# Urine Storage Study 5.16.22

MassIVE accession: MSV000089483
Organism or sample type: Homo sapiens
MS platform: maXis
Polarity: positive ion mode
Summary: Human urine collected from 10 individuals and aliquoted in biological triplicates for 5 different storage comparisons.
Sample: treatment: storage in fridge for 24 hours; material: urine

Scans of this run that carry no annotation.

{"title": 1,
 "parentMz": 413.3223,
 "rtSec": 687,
 "peak_list": [[137.067, 47], [193.084, 76], [197.080, 109], [209.075, 105], [223.096, 56], [267.123, 83], [413.324, 1000]]}

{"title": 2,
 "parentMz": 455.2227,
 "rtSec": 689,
 "peak_list": [[123.042, 882], [127.936, 450], [179.105, 556], [181.086, 834], [193.089, 668], [207.098, 834], [209.079, 668], [211.100, 461], [237.111, 1000], [251.090, 533], [453.248, 858]]}

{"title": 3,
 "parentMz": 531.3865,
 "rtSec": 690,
 "peak_list": [[123.042, 39], [193.086, 47], [195.098, 34], [197.076, 33], [237.115, 41], [239.092, 43], [529.370, 56], [529.425, 56], [529.459, 74], [531.389, 1000]]}

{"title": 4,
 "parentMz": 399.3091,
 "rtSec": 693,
 "peak_list": [[121.066, 118], [123.041, 158], [163.074, 52], [164.080, 45], [165.092, 53], [179.068, 71], [181.083, 48], [209.080, 71], [269.140, 46], [399.309, 1000]]}

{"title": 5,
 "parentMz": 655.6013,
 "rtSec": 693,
 "peak_list": [[123.041, 43], [133.088, 50], [181.082, 30], [197.079, 29], [223.096, 37], [235.135, 30], [281.139, 39], [653.346, 30], [655.601, 1000]]}

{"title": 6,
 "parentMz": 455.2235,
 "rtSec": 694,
 "peak_list": [[123.043, 1000], [125.021, 289], [137.060, 433], [165.052, 426], [181.081, 296], [193.086, 407], [195.103, 607], [209.078, 604], [249.150, 304], [253.145, 292], [265.100, 359], [265.140, 307], [267.125, 444], [295.149, 311], [453.198, 333]]}

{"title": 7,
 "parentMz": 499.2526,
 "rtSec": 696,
 "peak_list": [[121.065, 419], [123.042, 1000], [124.046, 432], [137.056, 365], [165.055, 622], [179.070, 581], [181.082, 428], [195.100, 504], [237.107, 487], [251.129, 450], [295.150, 514], [497.285, 419], [499.251, 419]]}

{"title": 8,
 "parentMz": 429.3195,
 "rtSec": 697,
 "peak_list": [[123.042, 104], [137.058, 47], [197.082, 54], [209.074, 66], [427.205, 44], [427.295, 85], [429.321, 1000]]}

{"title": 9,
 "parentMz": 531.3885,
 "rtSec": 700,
 "peak_list": [[123.041, 56], [139.072, 29], [181.087, 39], [195.094, 29], [197.082, 53], [209.078, 50], [223.096, 30], [237.113, 30], [255.114, 32], [269.140, 36], [295.159, 31], [529.311, 55], [529.377, 62], [529.426, 38], [529.463, 44], [531.387, 1000]]}

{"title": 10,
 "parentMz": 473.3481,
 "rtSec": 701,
 "peak_list": [[123.042, 56], [137.059, 44], [209.083, 108], [255.124, 50], [471.336, 73], [473.348, 1000]]}

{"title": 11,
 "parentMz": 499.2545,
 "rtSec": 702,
 "peak_list": [[123.041, 1000], [137.057, 677], [163.070, 483], [181.087, 771], [191.069, 388], [193.085, 687], [195.100, 483], [209.082, 478], [223.096, 562], [237.116, 532], [253.142, 552], [255.133, 492], [267.119, 418], [295.155, 637], [309.163, 428], [353.207, 463], [497.242, 408], [497.382, 532]]}

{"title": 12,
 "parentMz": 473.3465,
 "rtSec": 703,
 "peak_list": [[123.042, 104], [181.086, 76], [209.079, 102], [211.092, 57], [473.348, 1000]]}

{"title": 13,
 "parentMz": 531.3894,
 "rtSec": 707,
 "peak_list": [[123.041, 101], [137.057, 33], [181.086, 35], [195.098, 43], [197.078, 63], [209.081, 34], [267.124, 32], [325.161, 31], [529.290, 31], [529.420, 33], [531.386, 1000]]}

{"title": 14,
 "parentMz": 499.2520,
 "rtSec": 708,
 "peak_list": [[123.045, 1000], [137.059, 406], [163.073, 625], [177.091, 502], [179.071, 508], [181.088, 584], [235.096, 538], [237.110, 1000], [238.116, 386], [253.104, 492], [283.156, 396], [311.148, 492], [496.257, 650], [499.256, 462]]}

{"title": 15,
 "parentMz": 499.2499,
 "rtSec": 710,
 "peak_list": [[121.062, 515], [123.041, 722], [137.057, 556], [165.052, 455], [179.069, 384], [181.084, 854], [193.084, 697], [195.097, 419], [197.078, 833], [209.078, 692], [223.096, 409], [237.113, 1000], [239.123, 399], [279.122, 404], [497.269, 535]]}

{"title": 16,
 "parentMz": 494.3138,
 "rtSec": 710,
 "peak_list": [[123.042, 333], [163.073, 195], [181.081, 170], [191.069, 160], [195.104, 154], [209.080, 211], [225.075, 168], [235.130, 145], [249.112, 223], [265.142, 163], [281.137, 142], [291.160, 147], [336.798, 140], [494.315, 1000]]}

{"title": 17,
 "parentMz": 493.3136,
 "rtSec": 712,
 "peak_list": [[123.044, 54], [137.055, 46], [163.073, 48], [179.067, 45], [181.081, 55], [219.102, 43], [235.094, 42], [237.150, 56], [267.122, 54], [307.150, 55], [490.335, 60], [491.239, 46], [491.300, 113], [491.337, 91], [493.312, 1000]]}

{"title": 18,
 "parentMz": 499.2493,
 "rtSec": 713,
 "peak_list": [[123.043, 1000], [137.059, 347], [179.065, 376], [181.084, 801], [195.099, 291], [197.082, 685], [235.131, 390], [237.110, 649], [253.110, 312], [253.142, 521], [255.114, 302], [267.117, 447], [295.148, 447], [309.173, 277], [310.161, 284], [439.274, 284], [497.264, 447], [497.310, 326]]}

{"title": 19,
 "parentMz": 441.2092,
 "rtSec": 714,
 "peak_list": [[123.042, 1000], [124.047, 318], [137.054, 363], [179.062, 296], [181.085, 416], [183.060, 491], [195.101, 431], [197.079, 315], [209.079, 521], [235.130, 719], [249.144, 326], [251.121, 386], [253.099, 292], [255.126, 288], [311.151, 315], [439.197, 382], [439.226, 599], [439.268, 322]]}

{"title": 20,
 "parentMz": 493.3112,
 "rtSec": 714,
 "peak_list": [[123.041, 82], [209.077, 90], [223.095, 48], [291.121, 48], [347.181, 44], [445.238, 45], [491.259, 57], [491.308, 49], [491.373, 48], [493.314, 1000]]}

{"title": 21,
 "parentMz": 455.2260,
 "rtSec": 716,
 "peak_list": [[121.059, 325], [123.043, 542], [181.085, 1000], [197.079, 424], [207.102, 328], [209.083, 734], [223.093, 469], [237.111, 373], [309.168, 288], [323.144, 398], [453.222, 354]]}

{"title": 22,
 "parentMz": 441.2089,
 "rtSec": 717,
 "peak_list": [[123.043, 1000], [137.062, 194], [138.062, 164], [179.067, 215], [181.085, 284], [193.086, 259], [195.101, 328], [197.079, 354], [209.079, 240], [221.114, 166], [223.095, 343], [237.110, 368], [239.090, 166], [267.124, 316], [295.154, 166]]}

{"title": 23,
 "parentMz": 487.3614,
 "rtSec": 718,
 "peak_list": [[123.042, 76], [125.020, 30], [133.088, 51], [137.055, 38], [181.084, 33], [209.079, 56], [255.121, 85], [265.107, 33], [401.311, 30], [485.281, 30], [485.346, 31], [487.361, 1000]]}

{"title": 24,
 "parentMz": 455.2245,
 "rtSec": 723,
 "peak_list": [[123.042, 1000], [137.057, 472], [181.085, 491], [191.069, 353], [197.074, 323], [209.079, 487], [211.096, 316], [223.089, 334], [237.110, 349], [251.122, 372], [265.102, 390], [295.148, 613], [311.188, 282], [321.171, 334], [453.201, 323], [453.247, 469]]}
